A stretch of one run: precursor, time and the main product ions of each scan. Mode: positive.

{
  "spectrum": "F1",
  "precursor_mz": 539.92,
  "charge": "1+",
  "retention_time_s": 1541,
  "x": [200.27, 213.22, 264.22, 265.20, 267.20, 281.23, 282.25, 283.24, 331.19, 333.21, 335.23, 401.24, 471.32, 537.42],
  "h": [40.2, 18.5, 31.5, 23.7, 19.6, 100.0, 20.8, 39.6, 23.8, 54.2, 19.7, 21.0, 19.2, 32.3]
}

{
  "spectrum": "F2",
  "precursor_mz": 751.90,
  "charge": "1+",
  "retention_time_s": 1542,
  "x": [413.32, 435.19, 591.29, 592.33, 643.57, 663.32, 683.39, 684.36, 685.37, 733.79, 734.73, 735.93, 736.69, 749.67],
  "h": [38.9, 12.6, 65.5, 11.8, 10.0, 25.1, 18.2, 100.0, 30.1, 44.6, 32.4, 10.3, 8.4, 19.2]
}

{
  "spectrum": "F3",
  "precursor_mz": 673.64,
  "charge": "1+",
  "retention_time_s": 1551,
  "x": [605.57, 605.81, 606.52, 606.81, 607.54],
  "h": [100.0, 14.5, 42.2, 2.8, 2.9]
}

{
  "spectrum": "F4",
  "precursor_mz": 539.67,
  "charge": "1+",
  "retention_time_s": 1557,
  "x": [200.22, 213.26, 264.18, 265.16, 266.18, 267.22, 281.22, 283.19, 331.15, 333.19, 334.18, 335.16, 401.23, 537.35],
  "h": [44.2, 19.5, 31.2, 19.7, 21.1, 19.9, 100.0, 27.9, 26.7, 52.6, 17.5, 36.2, 36.1, 17.3]
}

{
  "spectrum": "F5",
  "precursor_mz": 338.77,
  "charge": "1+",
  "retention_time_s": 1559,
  "x": [149.47, 163.44, 177.41, 191.44, 219.39, 226.40, 240.40, 254.35, 268.44, 303.38, 304.36, 321.37, 321.68, 322.34],
  "h": [5.6, 4.3, 6.0, 4.2, 7.6, 4.8, 4.2, 5.4, 6.5, 86.9, 16.3, 100.0, 6.5, 20.3]
}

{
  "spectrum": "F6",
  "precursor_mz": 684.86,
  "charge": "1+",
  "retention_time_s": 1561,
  "x": [413.21, 485.29, 486.29, 569.32, 611.32, 612.32, 617.56, 641.35, 641.62, 642.29, 642.54, 643.33, 666.70],
  "h": [2.8, 10.6, 3.4, 3.0, 5.3, 2.3, 2.5, 100.0, 11.9, 35.5, 2.2, 7.8, 2.5]
}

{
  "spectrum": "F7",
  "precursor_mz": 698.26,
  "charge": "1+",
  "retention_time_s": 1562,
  "x": [360.37, 360.61, 361.33, 361.65, 631.59, 673.91, 674.40, 680.72],
  "h": [100.0, 5.3, 23.7, 2.2, 4.5, 3.4, 2.0, 3.0]
}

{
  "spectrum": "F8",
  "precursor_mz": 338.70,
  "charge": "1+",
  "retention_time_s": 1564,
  "x": [135.51, 149.52, 163.41, 226.33, 240.39, 254.40, 268.33, 282.39, 303.37, 303.74, 304.41, 321.35, 321.66, 322.35],
  "h": [3.7, 5.4, 4.0, 4.0, 4.2, 5.0, 4.8, 3.6, 87.1, 3.7, 20.7, 100.0, 8.7, 16.3]
}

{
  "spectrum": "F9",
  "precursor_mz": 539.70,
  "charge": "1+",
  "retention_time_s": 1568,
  "x": [200.26, 213.22, 264.20, 265.20, 266.18, 267.17, 281.24, 282.20, 283.16, 331.21, 333.20, 335.17, 401.24, 537.42],
  "h": [36.4, 17.8, 37.3, 20.6, 16.2, 21.8, 100.0, 16.2, 41.9, 29.6, 58.3, 18.8, 35.0, 19.8]
}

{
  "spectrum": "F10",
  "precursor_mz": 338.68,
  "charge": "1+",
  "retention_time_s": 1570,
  "x": [149.41, 163.41, 177.39, 205.45, 219.39, 247.34, 254.42, 268.35, 303.40, 304.35, 320.41, 321.36, 321.67, 322.36],
  "h": [4.5, 2.7, 3.0, 3.7, 2.7, 2.9, 4.4, 2.9, 79.5, 16.6, 2.7, 100.0, 3.6, 14.1]
}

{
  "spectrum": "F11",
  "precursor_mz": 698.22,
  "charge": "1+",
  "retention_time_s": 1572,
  "x": [360.35, 360.65, 361.34, 630.22, 631.52, 657.34, 673.83],
  "h": [100.0, 4.9, 24.9, 3.4, 4.5, 3.4, 2.3]
}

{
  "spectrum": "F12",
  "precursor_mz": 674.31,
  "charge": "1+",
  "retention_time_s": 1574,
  "x": [338.43, 605.59, 605.87, 606.51, 607.48],
  "h": [4.8, 100.0, 12.8, 40.2, 8.4]
}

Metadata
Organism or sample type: Actinobacteria
MS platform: amaZon ETD
Preparation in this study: 1 L cultures in IPS-2 medium extracted with EtOAc or BuOH; 100 ug analysed by LC-MS/MS on amaZon ETD ion trap.
This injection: medium: IPS-2; strain: CNQ027; extract: ethyl acetate; method: amaZon ETD ion trap
Title: actinomycete CNQ796, CNQ027, CNP993, CNP994, CNT335, CNX449, CNX657 extracts
